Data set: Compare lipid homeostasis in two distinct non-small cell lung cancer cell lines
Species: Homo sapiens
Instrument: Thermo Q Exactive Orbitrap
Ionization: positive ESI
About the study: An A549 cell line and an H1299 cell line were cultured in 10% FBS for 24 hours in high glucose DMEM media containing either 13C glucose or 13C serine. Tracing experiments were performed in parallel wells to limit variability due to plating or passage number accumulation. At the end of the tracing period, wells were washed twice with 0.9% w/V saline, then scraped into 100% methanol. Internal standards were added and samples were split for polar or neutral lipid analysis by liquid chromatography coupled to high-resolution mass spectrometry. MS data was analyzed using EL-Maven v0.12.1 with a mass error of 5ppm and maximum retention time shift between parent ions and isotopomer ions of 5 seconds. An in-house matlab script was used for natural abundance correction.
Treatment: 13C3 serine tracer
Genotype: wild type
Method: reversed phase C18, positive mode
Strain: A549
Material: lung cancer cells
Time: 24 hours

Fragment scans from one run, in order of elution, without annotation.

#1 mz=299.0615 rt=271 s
x <- c(65.9765, 73.0467, 91.0571, 98.9842, 227.0385, 267.0150, 268.9961, 283.0484, 285.0271, 299.0615)
RelativeIntensity <- c(41, 100, 80, 57, 57, 69, 177, 491, 999, 262)

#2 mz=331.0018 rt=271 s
x <- c(98.9840, 171.0137, 174.9920, 176.9885)
RelativeIntensity <- c(999, 42, 46, 57)

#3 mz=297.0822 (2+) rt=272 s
x <- c(91.0572, 266.9979, 281.0501, 283.0298, 299.0609)
RelativeIntensity <- c(31, 30, 99, 190, 999)

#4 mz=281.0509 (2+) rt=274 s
x <- c(266.9985, 281.0502, 283.0297, 299.0610)
RelativeIntensity <- c(50, 88, 246, 999)

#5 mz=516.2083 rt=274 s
x <- c(115.0127, 168.1536, 434.3813, 496.2308)
RelativeIntensity <- c(725, 999, 804, 870)

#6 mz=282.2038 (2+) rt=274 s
x <- c(250.1771, 267.9974, 282.2023, 284.0303, 300.0616)
RelativeIntensity <- c(999, 45, 240, 218, 886)

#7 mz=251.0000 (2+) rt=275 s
x <- c(98.9840, 174.9920)
RelativeIntensity <- c(999, 33)

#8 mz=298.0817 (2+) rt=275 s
x <- c(267.9991, 282.0508, 284.0303, 300.0615)
RelativeIntensity <- c(35, 94, 179, 999)

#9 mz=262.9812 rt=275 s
x <- c(62.9818, 104.9921, 164.9197, 204.9138)
RelativeIntensity <- c(49, 999, 53, 35)

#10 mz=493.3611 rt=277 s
x <- c(128.8506, 227.0391, 250.1771, 266.1717, 313.3750)
RelativeIntensity <- c(35, 36, 999, 518, 43)

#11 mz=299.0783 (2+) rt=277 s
x <- c(283.0479, 285.0273, 301.0587)
RelativeIntensity <- c(90, 200, 999)

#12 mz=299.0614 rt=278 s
x <- c(73.0468, 91.0570, 121.1006, 227.0419, 267.0183, 268.9966, 283.0483, 285.0270, 299.0612)
RelativeIntensity <- c(63, 107, 58, 51, 104, 128, 552, 999, 302)
